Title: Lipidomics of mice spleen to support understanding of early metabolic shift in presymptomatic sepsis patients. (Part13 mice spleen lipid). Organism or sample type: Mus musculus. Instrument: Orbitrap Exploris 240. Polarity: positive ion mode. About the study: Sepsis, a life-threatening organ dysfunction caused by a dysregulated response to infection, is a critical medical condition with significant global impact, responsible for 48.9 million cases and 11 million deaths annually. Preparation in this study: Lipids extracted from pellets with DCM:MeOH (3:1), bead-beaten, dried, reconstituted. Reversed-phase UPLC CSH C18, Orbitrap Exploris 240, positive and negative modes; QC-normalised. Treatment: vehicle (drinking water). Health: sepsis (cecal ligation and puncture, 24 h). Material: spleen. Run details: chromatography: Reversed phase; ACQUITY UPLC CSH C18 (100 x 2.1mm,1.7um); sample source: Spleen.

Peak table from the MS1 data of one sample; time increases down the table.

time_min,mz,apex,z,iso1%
6.66,282.905,2.8e5,-,-
6.66,892.299,2.6e5,-,-
6.67,718.537,7.2e5,1,50
6.67,824.544,5.4e5,1,42
6.67,909.548,3.2e5,-,-
6.67,439.997,2.9e5,3,80
6.67,627.534,2.9e5,-,-
6.68,371.264,3.6e6,2,34
6.68,762.507,2.3e6,1,58
6.68,770.530,3.1e5,1,55
6.69,904.591,1.6e6,1,55
6.69,716.559,1.6e6,1,40
6.69,780.554,1.0e6,1,57
6.69,391.778,5.3e5,-,-
6.69,697.499,4.7e5,-,-
6.69,690.543,4.7e5,-,-
6.69,715.557,3.8e5,2,62
6.69,401.293,2.7e5,-,-
6.69,383.331,2.6e5,-,-
6.70,722.548,2.4e6,2,90
6.70,730.030,6.5e5,1,56
6.70,986.217,5.7e5,1,91
6.70,704.513,5.3e5,-,-
6.70,887.565,3.2e5,-,-
6.70,714.559,3.0e5,-,-
6.70,1081.816,2.9e5,2,86
6.71,1000.269,1.0e6,1,97
6.72,1406.143,1.4e6,1,110
6.72,696.497,1.0e6,-,-
6.72,787.527,8.7e5,1,45
6.72,813.533,2.9e5,-,-
6.74,368.425,2.8e5,-,-
6.75,928.591,2.6e6,1,66
6.75,802.491,5.2e5,1,55
6.75,841.526,4.7e5,1,68
6.75,867.228,4.1e5,-,-
6.75,836.543,2.9e5,-,-
6.75,651.534,2.9e5,-,-
6.76,741.528,1.7e6,1,33
6.76,864.229,1.0e6,-,-
6.76,911.566,4.8e5,1,55
6.76,685.565,3.4e5,-,-
6.76,855.515,3.0e5,1,66
6.76,870.480,2.7e5,1,85
6.77,836.199,3.1e6,1,79
6.77,520.225,8.3e5,1,42
6.77,892.256,6.6e5,1,85
6.78,866.230,8.2e5,-,-
6.78,801.161,5.1e5,-,-
6.78,802.161,4.6e5,1,74
6.78,879.241,3.1e5,-,-
6.78,841.152,2.9e5,1,81
6.78,774.047,2.9e5,-,-
6.79,640.232,2.3e6,1,54
6.79,224.128,9.5e5,-,-
6.79,865.231,8.7e5,-,-
6.79,893.192,3.4e5,1,82
6.79,806.697,3.0e5,-,-
6.80,878.240,3.3e5,-,-
6.80,965.542,3.0e5,1,65
6.81,764.560,3.6e5,-,-
6.82,740.522,1.7e6,-,-
6.82,844.525,1.5e6,1,56
6.82,790.576,9.7e5,1,62
6.82,890.524,4.5e5,1,76
6.82,864.623,3.6e5,-,-
6.82,958.511,2.9e5,1,41
6.83,771.575,5.2e5,1,31
6.84,896.540,3.1e5,1,44
6.86,911.219,1.1e6,-,-
6.86,910.218,1.0e6,-,-
6.86,933.127,5.2e5,1,75
6.87,772.528,2.7e6,1,47
6.87,968.259,1.5e6,1,89
6.87,728.520,1.2e6,1,39
6.87,770.570,9.2e5,-,-
6.87,954.244,8.0e5,1,91
6.87,917.147,3.7e5,1,82
6.87,908.312,3.1e5,-,-
6.88,940.228,1.6e6,1,90
6.92,1164.138,4.9e5,1,103
6.95,760.201,1.2e6,1,73
6.97,680.481,3.7e5,1,50
7.00,986.216,1.2e6,1,96
7.00,1042.278,5.4e5,1,93
7.00,1000.269,5.0e5,1,98
7.00,812.544,4.6e5,1,53
7.00,966.280,3.1e5,1,87
7.00,760.629,2.9e5,1,46
7.01,854.569,5.4e5,-,-
7.01,737.641,3.2e5,-,-
7.01,1076.287,2.8e5,1,58
7.02,790.538,2.7e5,1,44
7.04,855.572,3.0e5,1,36
7.04,896.474,2.7e5,1,51
7.05,858.526,9.6e5,1,50
7.05,874.491,5.5e5,1,53
7.06,736.512,3.5e5,1,43
7.07,686.219,2.4e6,1,65
7.10,729.590,1.1e6,1,44
7.10,747.187,3.8e5,1,72
7.10,690.217,2.7e5,1,40
7.13,599.572,5.5e5,1,40
7.14,818.282,3.7e5,-,-
7.14,389.397,3.4e5,-,-
7.15,526.483,7.5e5,1,33
7.15,548.465,3.2e5,-,-
7.15,570.458,2.8e5,-,-
7.16,746.189,8.7e5,-,-
7.16,429.089,8.6e5,1,39
7.16,766.573,7.1e5,-,-
7.16,758.277,5.4e5,1,69
7.16,816.507,5.1e5,-,-
7.16,684.205,2.9e5,-,-
7.17,667.176,3.2e6,1,68
7.17,785.285,8.3e5,-,-
7.17,771.274,6.9e5,-,-
7.17,445.120,6.3e5,1,40
7.17,268.978,3.6e5,-,-
7.17,609.326,3.2e5,-,-
7.18,745.191,8.9e5,-,-
7.18,765.192,8.8e5,1,66
7.18,355.070,7.4e5,-,-
7.18,359.029,5.7e5,1,37
7.18,299.062,4.8e5,-,-
7.18,651.145,3.4e5,1,63
7.18,356.070,3.3e5,-,-
7.20,800.322,2.6e6,1,68
7.20,786.311,2.2e6,1,65
7.20,749.216,3.8e5,1,72
7.20,427.252,3.0e5,-,-
7.20,431.086,2.8e5,-,-
7.21,836.200,1.4e6,1,63
7.21,864.232,4.6e5,1,82
7.21,893.260,3.6e5,1,65
7.22,790.248,1.9e6,1,70
7.22,968.263,5.9e5,1,81
7.22,892.262,3.1e5,-,-
7.23,912.203,6.8e5,-,-
7.23,816.265,5.5e5,-,-
7.23,817.266,4.9e5,1,78
7.23,940.232,4.3e5,-,-
7.23,732.468,4.0e5,-,-
7.23,819.275,3.3e5,3,83
7.24,913.204,6.8e5,1,80
7.24,910.219,5.9e5,3,242
7.24,931.529,5.6e5,-,-
7.24,454.462,4.6e5,-,-
7.24,942.225,3.3e5,-,-
7.25,755.537,1.4e6,1,31
7.25,925.515,1.3e6,1,49
7.25,818.604,4.6e5,1,59
7.25,767.575,3.2e5,-,-
7.26,911.221,5.0e5,3,97
7.26,993.498,4.3e5,-,-
7.26,331.248,2.7e5,-,-
7.27,909.546,2.5e6,-,-
7.27,931.610,1.1e6,-,-
7.27,932.621,1.0e6,1,57
7.27,840.626,7.2e5,-,-
7.27,738.508,6.5e5,1,46
7.28,203.081,8.5e5,-,-
7.28,841.623,7.3e5,-,-
7.28,554.177,3.4e5,-,-
7.29,742.578,9.1e5,-,-
7.29,1000.266,5.7e5,-,-
7.29,227.451,4.7e5,-,-
7.30,1194.326,6.9e5,-,-
7.30,823.536,6.2e5,-,-
7.30,765.480,4.9e5,-,-
7.32,754.536,2.6e6,-,-
7.32,762.532,1.6e6,-,-
7.32,805.049,1.3e6,-,-
7.32,1218.829,1.0e6,2,75
7.32,1192.329,9.2e5,2,114
7.32,934.513,6.3e5,-,-
7.32,783.423,4.9e5,-,-
7.32,628.194,4.2e5,-,-
7.32,736.568,3.3e5,-,-
7.32,805.516,2.8e5,-,-
7.33,203.086,1.4e6,-,-
7.33,786.505,1.3e6,1,53
7.33,792.520,6.0e5,2,89
7.33,1159.838,5.1e5,-,-
7.33,1226.823,4.4e5,-,-
7.34,410.762,1.4e6,2,43
7.34,801.545,1.4e6,2,116
7.34,862.289,1.2e6,1,66
7.34,783.450,1.1e6,-,-
7.34,1184.333,9.2e5,2,120
7.34,743.580,5.7e5,-,-
7.35,793.557,1.5e6,2,97
7.35,872.538,1.0e6,-,-
7.35,1218.324,9.2e5,1,83
7.35,941.546,7.0e5,-,-
7.35,1195.832,6.5e5,-,-
7.35,763.529,6.3e5,-,-
7.35,729.589,5.4e5,-,-
7.36,866.525,1.5e6,1,53
7.36,822.526,1.4e6,-,-
